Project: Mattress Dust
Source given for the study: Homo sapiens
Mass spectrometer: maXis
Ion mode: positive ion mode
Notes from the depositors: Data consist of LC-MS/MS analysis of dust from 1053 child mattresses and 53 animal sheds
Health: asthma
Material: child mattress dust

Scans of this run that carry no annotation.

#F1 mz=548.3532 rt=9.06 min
<peaks>
{548.353, 100}
</peaks>

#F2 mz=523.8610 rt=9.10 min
<peaks>
{144.079, 100}
{333.189, 79}
{289.168, 76}
{377.212, 71}
{133.087, 68}
</peaks>

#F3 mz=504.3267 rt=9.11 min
<peaks>
{504.327, 100}
{421.192, 8}
{341.234, 7}
{359.246, 5}
{439.207, 4}
{144.078, 4}
{501.826, 4}
</peaks>

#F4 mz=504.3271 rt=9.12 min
<peaks>
{504.327, 100}
{133.084, 8}
{421.196, 8}
{341.242, 6}
{501.322, 5}
{333.194, 5}
{377.211, 4}
{144.076, 4}
{360.251, 4}
{177.114, 4}
{315.220, 3}
{439.201, 3}
</peaks>

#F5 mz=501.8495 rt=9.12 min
<peaks>
{421.195, 100}
{439.206, 94}
{144.079, 87}
{333.191, 69}
{359.243, 67}
{315.221, 62}
{133.088, 54}
{177.111, 47}
</peaks>

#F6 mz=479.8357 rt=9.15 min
<peaks>
{144.078, 100}
{333.190, 100}
{133.084, 86}
{166.091, 84}
{162.989, 83}
{177.111, 67}
{181.002, 64}
</peaks>

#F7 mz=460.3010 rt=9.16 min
<peaks>
{460.300, 100}
{315.218, 9}
{166.090, 6}
{421.199, 6}
{177.115, 6}
{375.207, 5}
</peaks>

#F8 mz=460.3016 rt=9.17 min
<peaks>
{460.302, 100}
{177.113, 12}
{271.192, 6}
{421.200, 6}
{439.214, 6}
{457.301, 4}
</peaks>

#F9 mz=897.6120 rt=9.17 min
<peaks>
{897.612, 100}
{427.212, 3}
</peaks>

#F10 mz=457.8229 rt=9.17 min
<peaks>
{177.113, 100}
{133.086, 80}
{455.335, 71}
{353.358, 70}
{352.356, 63}
</peaks>

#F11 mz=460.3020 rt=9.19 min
<peaks>
{460.301, 100}
{421.193, 6}
</peaks>

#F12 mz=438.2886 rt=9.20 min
<peaks>
{438.286, 100}
{435.781, 11}
</peaks>

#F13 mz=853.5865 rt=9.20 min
<peaks>
{853.585, 100}
</peaks>

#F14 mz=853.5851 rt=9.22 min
<peaks>
{853.584, 100}
{832.632, 1}
</peaks>

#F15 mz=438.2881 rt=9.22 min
<peaks>
{438.288, 100}
{203.177, 13}
{191.180, 11}
{435.270, 10}
</peaks>

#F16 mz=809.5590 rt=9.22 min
<peaks>
{809.559, 100}
{184.076, 1}
</peaks>

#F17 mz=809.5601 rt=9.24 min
<peaks>
{809.560, 100}
{184.075, 1}
{133.087, 1}
</peaks>

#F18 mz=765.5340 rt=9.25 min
<peaks>
{765.532, 100}
{184.074, 1}
</peaks>

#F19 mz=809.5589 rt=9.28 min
<peaks>
{809.558, 100}
{184.073, 4}
</peaks>

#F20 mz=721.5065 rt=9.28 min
<peaks>
{721.506, 100}
{465.223, 2}
</peaks>

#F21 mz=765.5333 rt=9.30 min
<peaks>
{765.532, 100}
{184.074, 1}
</peaks>

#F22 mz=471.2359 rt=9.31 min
<peaks>
{471.236, 100}
{142.940, 25}
{391.277, 6}
</peaks>

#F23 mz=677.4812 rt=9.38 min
<peaks>
{677.480, 100}
{509.244, 1}
</peaks>

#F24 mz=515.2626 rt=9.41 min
<peaks>
{515.262, 100}
{142.939, 11}
{395.313, 5}
{435.305, 4}
{397.275, 2}
{436.308, 2}
{396.313, 2}
</peaks>

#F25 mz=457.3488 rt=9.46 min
<peaks>
{457.351, 100}
{455.334, 27}
</peaks>

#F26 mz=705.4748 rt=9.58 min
<peaks>
{705.476, 100}
</peaks>

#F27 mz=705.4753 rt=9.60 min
<peaks>
{705.476, 100}
</peaks>

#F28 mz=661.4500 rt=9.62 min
<peaks>
{661.450, 100}
</peaks>

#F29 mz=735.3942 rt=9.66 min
<peaks>
{735.392, 100}
{184.069, 4}
</peaks>

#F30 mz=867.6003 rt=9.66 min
<peaks>
{867.601, 100}
{867.473, 10}
</peaks>

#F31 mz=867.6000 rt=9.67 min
<peaks>
{867.599, 100}
{867.466, 7}
</peaks>

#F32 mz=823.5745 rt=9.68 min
<peaks>
{823.573, 100}
{823.445, 9}
</peaks>

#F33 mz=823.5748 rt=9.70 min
<peaks>
{823.575, 100}
{823.450, 3}
</peaks>

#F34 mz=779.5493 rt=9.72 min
<peaks>
{779.549, 100}
{184.075, 2}
</peaks>

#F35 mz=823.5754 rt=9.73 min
<peaks>
{823.574, 100}
</peaks>

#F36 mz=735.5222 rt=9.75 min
<peaks>
{735.521, 100}
{184.073, 1}
</peaks>

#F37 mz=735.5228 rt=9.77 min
<peaks>
{735.520, 100}
{735.902, 1}
{734.477, 1}
</peaks>

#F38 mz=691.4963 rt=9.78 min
<peaks>
{691.496, 100}
{691.364, 1}
</peaks>

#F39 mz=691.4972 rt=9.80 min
<peaks>
{691.496, 100}
{691.376, 1}
</peaks>

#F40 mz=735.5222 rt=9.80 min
<peaks>
{735.522, 100}
</peaks>
